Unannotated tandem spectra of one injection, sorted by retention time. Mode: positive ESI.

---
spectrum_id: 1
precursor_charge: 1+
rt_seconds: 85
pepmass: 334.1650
mass: [57.985, 74.989, 84.081, 91.891, 127.039, 147.914, 149.060, 150.063, 190.098, 210.239, 313.287, 327.360, 329.877, 334.165]
intensity: [44, 45, 95, 88, 71, 47, 64, 134, 60, 47, 54, 54, 58, 999]

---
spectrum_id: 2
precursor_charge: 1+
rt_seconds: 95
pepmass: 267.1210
mass: [63.051, 71.050, 73.029, 89.060, 96.044, 109.101, 113.089, 121.065, 122.071, 124.087, 134.949, 139.075, 145.050, 250.108, 267.121]
intensity: [58, 109, 144, 69, 166, 80, 69, 85, 129, 85, 77, 84, 69, 106, 999]

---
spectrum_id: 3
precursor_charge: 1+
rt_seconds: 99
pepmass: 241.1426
mass: [70.065, 73.029, 95.049, 99.044, 105.070, 108.044, 109.065, 111.044, 123.081, 137.060, 165.091, 181.050, 195.123, 196.097, 223.096, 224.092, 224.164, 241.141]
intensity: [78, 80, 81, 145, 73, 92, 97, 74, 71, 97, 73, 111, 122, 95, 79, 93, 73, 999]

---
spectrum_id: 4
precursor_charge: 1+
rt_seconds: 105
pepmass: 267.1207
mass: [70.065, 89.060, 96.044, 98.060, 101.060, 109.065, 114.092, 116.071, 118.139, 120.890, 124.087, 125.060, 134.820, 147.182, 182.034, 221.128, 251.138, 267.120]
intensity: [66, 94, 101, 53, 45, 43, 43, 87, 43, 39, 74, 42, 43, 44, 39, 49, 56, 999]

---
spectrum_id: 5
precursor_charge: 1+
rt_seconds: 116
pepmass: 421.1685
mass: [53.981, 56.978, 81.034, 84.044, 84.081, 84.913, 86.027, 86.097, 86.106, 95.049, 103.039, 114.967, 123.044, 139.039, 249.020, 374.414, 403.155, 421.168]
intensity: [35, 34, 73, 45, 82, 41, 43, 46, 39, 52, 45, 40, 100, 122, 41, 47, 47, 999]

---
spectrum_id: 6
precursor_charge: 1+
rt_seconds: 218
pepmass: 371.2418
mass: [81.070, 89.060, 93.070, 99.044, 105.070, 107.086, 109.101, 121.101, 123.081, 125.096, 133.086, 135.081, 141.091, 153.091, 167.107, 337.201, 353.184, 371.241]
intensity: [119, 146, 105, 154, 113, 138, 113, 140, 130, 109, 102, 119, 99, 121, 121, 112, 144, 999]

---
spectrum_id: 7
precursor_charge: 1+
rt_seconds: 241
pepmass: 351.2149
mass: [81.070, 90.977, 91.891, 93.070, 95.086, 99.044, 105.070, 109.101, 111.081, 119.086, 121.101, 125.096, 133.102, 137.060, 183.102, 244.968, 317.210, 351.214]
intensity: [46, 46, 39, 51, 69, 47, 27, 33, 41, 33, 39, 38, 24, 40, 33, 25, 31, 999]

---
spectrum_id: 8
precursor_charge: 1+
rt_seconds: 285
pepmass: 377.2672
mass: [81.070, 89.060, 90.977, 95.085, 105.034, 107.086, 111.080, 119.086, 120.089, 123.081, 137.096, 153.091, 163.075, 164.079, 252.196, 263.300, 335.930, 377.267]
intensity: [61, 71, 75, 55, 49, 81, 44, 72, 51, 67, 51, 47, 59, 66, 57, 46, 61, 999]

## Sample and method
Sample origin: Homo sapiens
MS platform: Q Exactive
Study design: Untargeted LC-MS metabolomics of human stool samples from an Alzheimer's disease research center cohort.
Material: stool
Title: U19 Stanford ADRC Samples
Keywords: metabolomics, stool samples
